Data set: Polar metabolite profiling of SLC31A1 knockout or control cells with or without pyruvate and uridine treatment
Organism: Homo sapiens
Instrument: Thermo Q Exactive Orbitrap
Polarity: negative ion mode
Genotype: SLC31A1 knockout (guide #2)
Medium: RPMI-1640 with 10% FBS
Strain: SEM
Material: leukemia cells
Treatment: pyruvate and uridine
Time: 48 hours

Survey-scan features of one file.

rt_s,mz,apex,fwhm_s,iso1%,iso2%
1078,706.785,2.6e5,19,-,-
1078,150.963,2.5e5,35,-,-
1078,334.913,2.2e5,18,-,-
1078,931.196,2.0e5,10,-,-
1078,230.948,2.0e5,4,-,-
1078,878.716,2.0e5,9,-,-
1078,951.195,1.7e5,13,-,-
1078,103.414,1.6e5,9,-,-
1078,645.293,1.5e5,12,-,-
1078,611.816,1.4e5,7,-,-
1078,76.200,1.3e5,9,-,-
1078,646.791,1.3e5,15,-,-
1078,82.087,1.2e5,9,-,-
1078,305.920,1.1e5,13,-,-
1078,285.005,9.6e4,7,-,-
1078,411.885,9.5e4,7,-,-
1078,229.966,8.4e4,9,-,-
1078,335.063,8.2e4,13,-,-
1078,88.988,8.1e4,6,-,-
1078,456.895,7.3e4,6,-,-
1079,666.283,6.3e5,18,58,-
1079,375.923,4.0e5,26,-,-
1079,368.384,1.5e6,22,-,-
1079,164.978,1.1e6,34,-,-
1079,171.961,8.1e5,29,-,-
1079,613.302,6.0e5,16,-,-
1079,873.384,4.6e5,16,-,-
1079,147.963,4.4e5,28,-,-
1079,167.961,3.4e5,32,-,-
1079,270.962,2.1e5,11,-,-
1079,182.989,2.0e5,23,-,-
1079,168.962,1.9e5,32,-,-
1079,580.314,1.9e5,18,-,-
1079,378.886,1.7e5,25,-,-
1079,176.976,1.5e5,6,-,-
1079,655.292,1.1e5,9,-,-
1079,634.299,1.1e5,6,-,-
1079,262.919,1.0e5,6,-,-
1079,661.451,9.9e4,6,-,-
1079,478.858,9.7e4,23,-,-
